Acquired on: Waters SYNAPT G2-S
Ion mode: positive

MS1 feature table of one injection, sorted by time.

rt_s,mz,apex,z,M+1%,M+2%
798,132.970,4.5e2,-,-,-
798,217.859,3.4e2,-,-,-
799,217.884,3.8e2,-,-,-
799,103.956,3.2e2,-,-,-
800,291.892,2.8e2,-,-,-
801,258.885,5.3e2,-,-,-
801,247.893,3.3e2,-,-,-
801,201.887,2.8e2,-,-,-
802,1101.536,4.3e2,-,-,-
802,158.962,4.2e2,-,-,-
802,126.972,3.9e2,-,-,-
802,102.014,3.2e2,-,-,-
803,262.860,2.7e2,-,-,-
804,117.935,4.0e2,-,-,-
804,275.888,2.7e2,-,-,-
805,159.957,1.3e3,-,-,-
806,392.815,2.9e2,-,-,-
808,139.988,4.4e2,-,-,-
808,347.819,2.8e2,-,-,-
811,130.978,4.1e2,-,-,-
811,276.883,3.4e2,-,-,-
811,277.866,2.8e2,-,-,-
813,209.940,4.7e2,-,-,-
813,173.983,4.5e2,-,-,-
814,116.951,4.4e2,-,-,-
814,322.889,2.9e2,-,-,-
814,237.934,2.8e2,-,-,-
815,130.967,3.6e2,-,-,-
816,112.956,3.3e2,-,-,-
817,195.912,6.2e2,-,-,-
823,145.030,3.1e2,-,-,-
823,136.922,3.0e2,-,-,-
824,190.933,3.2e2,-,-,-
829,127.039,3.0e2,-,-,-
834,113.964,8.2e2,-,-,-
839,127.040,3.3e2,-,-,-
852,196.954,3.9e2,-,-,-
861,137.988,3.1e2,-,-,-
867,237.935,2.8e2,-,-,-
868,173.982,2.8e2,-,-,-
874,413.265,2.6e2,-,-,-
875,115.967,2.6e2,-,-,-
876,230.889,2.5e2,-,-,-
880,116.952,2.6e2,-,-,-
884,160.965,3.2e2,-,-,-
896,194.118,2.6e2,-,-,-
